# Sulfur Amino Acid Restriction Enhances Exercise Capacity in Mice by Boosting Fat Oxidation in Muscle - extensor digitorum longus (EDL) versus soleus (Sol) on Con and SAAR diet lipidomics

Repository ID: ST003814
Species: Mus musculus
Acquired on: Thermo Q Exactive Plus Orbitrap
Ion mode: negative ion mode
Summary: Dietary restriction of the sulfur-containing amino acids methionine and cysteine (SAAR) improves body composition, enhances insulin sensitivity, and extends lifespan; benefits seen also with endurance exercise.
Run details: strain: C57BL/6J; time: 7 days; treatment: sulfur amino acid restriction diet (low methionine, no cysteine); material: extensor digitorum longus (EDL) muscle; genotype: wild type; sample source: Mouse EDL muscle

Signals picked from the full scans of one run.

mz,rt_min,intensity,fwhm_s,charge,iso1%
368.316,10.29,1.4e5,13,-,-
493.426,10.31,1.0e6,17,1,33
655.443,10.31,3.5e5,14,1,44
397.332,10.31,2.6e5,17,-,-
556.422,10.31,2.3e5,15,1,30
293.249,10.31,2.0e5,38,-,-
713.585,10.31,1.4e5,11,-,-
362.284,10.31,1.2e5,10,-,-
313.181,10.36,1.9e5,4,-,-
409.236,10.41,7.0e5,13,1,27
855.523,10.41,4.6e5,38,1,64
757.611,10.41,4.6e5,13,1,42
497.291,10.41,4.4e5,13,1,37
283.243,10.41,3.9e5,11,1,22
760.588,10.41,3.4e5,7,1,70
439.416,10.41,2.5e5,15,1,33
433.332,10.41,2.4e5,10,1,33
963.584,10.41,2.3e5,11,1,73
467.374,10.41,2.0e5,32,1,32
435.384,10.41,1.5e5,22,-,-
734.570,10.41,1.3e5,24,-,-
979.844,10.41,1.2e5,10,1,69
975.547,10.43,3.9e5,11,1,66
349.158,10.43,3.7e5,10,1,21
461.348,10.43,3.2e5,14,1,21
341.306,10.43,2.1e5,39,-,-
631.474,10.43,1.6e5,10,-,-
337.194,10.43,1.6e5,15,-,-
361.236,10.45,5.7e5,10,1,22
709.469,10.45,3.7e5,10,1,60
836.509,10.45,2.6e5,38,1,60
583.474,10.45,1.5e5,8,-,-
932.586,10.45,1.2e5,22,1,57
295.264,10.48,6.0e5,14,1,20
661.470,10.48,5.7e5,10,1,59
581.479,10.48,4.6e5,20,-,-
551.468,10.48,4.3e5,25,1,39
482.068,10.48,3.4e5,13,1,32
257.819,10.48,1.7e5,22,-,-
920.566,10.48,1.7e5,21,1,44
584.454,10.48,1.3e5,35,-,-
242.176,10.50,5.6e5,13,1,17
732.294,10.50,4.7e5,10,1,32
641.463,10.50,1.8e5,13,1,47
683.453,10.50,1.3e5,11,1,56
467.410,10.52,5.2e5,15,1,28
743.475,10.52,1.5e5,11,-,-
339.233,10.52,1.2e5,17,-,-
381.469,10.52,1.2e5,8,-,-
763.466,10.55,8.9e5,10,1,61
427.234,10.55,7.8e5,13,1,27
669.458,10.55,7.0e5,11,1,44
478.253,10.55,1.3e5,21,-,-
341.270,10.57,1.2e6,21,1,23
861.501,10.57,7.0e5,11,1,55
665.501,10.57,3.7e5,10,1,48
415.322,10.57,2.2e5,15,-,-
767.688,10.57,2.2e5,13,1,53
549.242,10.57,1.7e5,17,-,-
614.464,10.57,1.5e5,21,-,-
471.260,10.57,1.3e5,11,-,-
473.377,10.57,1.3e5,17,-,-
382.341,10.57,1.2e5,20,-,-
755.475,10.59,1.1e6,11,1,53
818.468,10.59,9.1e5,11,1,47
220.147,10.59,8.1e5,24,1,13
670.409,10.59,2.9e5,11,-,-
770.662,10.59,2.7e5,11,1,45
582.482,10.59,1.6e5,20,-,-
745.641,10.59,1.4e5,43,-,-
864.475,10.59,1.2e5,10,-,-
869.467,10.62,1.5e5,10,-,-
915.457,10.62,1.5e5,8,-,-
507.369,10.62,1.4e5,13,-,-
371.220,10.62,1.4e5,13,-,-
353.306,10.64,6.0e5,17,1,27
389.306,10.64,2.0e5,64,-,-
586.469,10.64,1.9e5,10,-,-
304.063,10.64,1.8e5,8,-,-
483.314,10.64,1.6e5,11,-,-
643.438,10.64,1.5e5,13,-,-
887.619,10.64,1.4e5,7,-,-
481.113,10.64,1.3e5,13,-,-
416.022,10.64,1.2e5,24,-,-
532.213,10.64,1.2e5,13,-,-
637.469,10.66,1.2e6,10,1,42
607.473,10.66,6.2e5,10,1,38
467.239,10.66,5.9e5,21,1,27
753.280,10.66,5.3e5,17,1,32
523.473,10.66,5.1e5,14,1,41
949.605,10.66,4.3e5,11,1,66
553.484,10.66,4.2e5,14,1,44
388.210,10.66,3.9e5,17,-,-
994.523,10.66,3.4e5,11,1,44
766.614,10.66,3.0e5,17,-,-
425.364,10.66,2.4e5,20,-,-
507.441,10.66,2.3e5,17,-,-
341.248,10.66,2.3e5,25,-,-
978.526,10.66,2.3e5,10,1,51
587.504,10.66,2.1e5,11,-,-
443.194,10.66,1.6e5,14,-,-
367.285,10.66,1.5e5,43,-,-
830.518,10.66,1.4e5,25,-,-
651.520,10.66,1.4e5,21,-,-
820.512,10.66,1.3e5,22,-,-
303.402,10.69,1.2e6,14,1,22
699.190,10.69,1.1e6,13,1,38
303.069,10.69,9.3e5,8,1,22
399.221,10.69,5.7e5,17,1,34
365.268,10.69,2.6e5,11,-,-
737.284,10.69,2.3e5,20,-,-
436.206,10.69,2.2e5,154,-,-
955.677,10.69,2.1e5,8,1,72
401.209,10.69,1.4e5,10,-,-
739.407,10.69,1.4e5,7,-,-
529.439,10.69,1.3e5,11,-,-
519.311,10.71,6.6e5,11,1,35
661.541,10.71,5.2e5,14,1,35
711.458,10.71,3.7e5,15,1,50
439.379,10.71,2.7e5,10,-,-
502.296,10.71,2.1e5,13,-,-
609.510,10.71,2.0e5,29,-,-
582.113,10.71,1.7e5,11,-,-
469.332,10.71,1.5e5,13,-,-
481.390,10.71,1.2e5,35,-,-
819.502,10.71,1.2e5,10,-,-
983.875,10.73,6.4e5,17,1,67
361.192,10.73,5.3e5,17,1,22
466.071,10.73,3.9e5,7,-,-
464.074,10.73,3.4e5,8,-,-
999.559,10.73,3.3e5,13,-,-
475.234,10.73,2.9e5,8,-,-
565.484,10.73,2.7e5,8,-,-
631.422,10.73,2.5e5,8,-,-
907.677,10.73,2.4e5,8,1,73
511.400,10.73,2.4e5,14,-,-
728.258,10.73,2.3e5,21,-,-
416.317,10.73,2.2e5,11,-,-
468.088,10.73,2.1e5,8,-,-
555.322,10.73,2.0e5,15,-,-
557.434,10.73,2.0e5,14,-,-
778.503,10.73,1.5e5,14,-,-
273.134,10.73,1.5e5,20,-,-
539.504,10.73,1.4e5,11,-,-
319.264,10.73,1.3e5,13,-,-
565.520,10.73,1.2e5,29,-,-
417.322,10.76,1.1e6,14,1,27
734.310,10.76,9.3e5,46,1,31
765.611,10.76,8.4e5,24,-,-
946.524,10.76,5.7e5,14,1,44
221.155,10.76,4.3e5,42,-,-
415.216,10.76,3.1e5,10,-,-
977.562,10.76,3.0e5,17,-,-
355.322,10.76,2.7e5,27,-,-
745.461,10.76,2.7e5,10,-,-
391.322,10.76,2.4e5,24,-,-
580.116,10.76,2.3e5,13,-,-
435.314,10.76,1.8e5,6,-,-
664.965,10.76,1.7e5,33,-,-
256.368,10.78,1.2e6,6,-,-
663.458,10.78,9.4e5,11,1,34
613.541,10.78,8.3e5,10,1,50
732.294,10.78,7.1e5,32,-,-
726.260,10.78,6.4e5,19,-,-
859.678,10.78,3.2e5,11,1,84
236.105,10.78,3.1e5,39,-,-
307.264,10.78,2.6e5,32,-,-
941.681,10.78,2.4e5,7,-,-
399.311,10.78,2.2e5,17,-,-
325.275,10.80,5.3e5,14,-,-
686.399,10.80,4.0e5,18,1,62
484.213,10.80,2.8e5,15,-,-
928.512,10.80,2.5e5,15,-,-
421.071,10.80,2.2e5,6,-,-
719.617,10.80,2.1e5,25,-,-
595.530,10.80,1.2e5,8,-,-
255.493,10.80,1.2e5,8,-,-
823.626,10.80,1.2e5,11,-,-
303.397,10.83,4.7e5,11,-,-
432.114,10.83,4.0e5,14,-,-
958.854,10.83,3.5e5,15,-,-
699.603,10.83,3.2e5,7,-,-
298.157,10.83,2.7e5,12,-,-
516.312,10.83,2.5e5,12,-,-
245.103,10.83,2.4e5,10,-,-
215.093,10.83,2.3e5,42,-,-
414.079,10.83,2.3e5,7,-,-
409.311,10.83,2.2e5,11,-,-
393.278,10.83,1.4e5,11,-,-
337.038,10.83,1.3e5,14,-,-
482.068,10.83,1.3e5,8,-,-
681.532,10.83,1.2e5,12,-,-
360.241,10.83,1.2e5,11,-,-
461.267,10.83,1.2e5,11,-,-
309.174,10.85,5.6e5,11,-,-
221.889,10.85,5.1e5,12,-,-
219.891,10.85,4.6e5,14,-,-
353.210,10.85,4.4e5,12,-,-
430.113,10.85,4.3e5,15,-,-
930.527,10.85,4.2e5,15,1,29
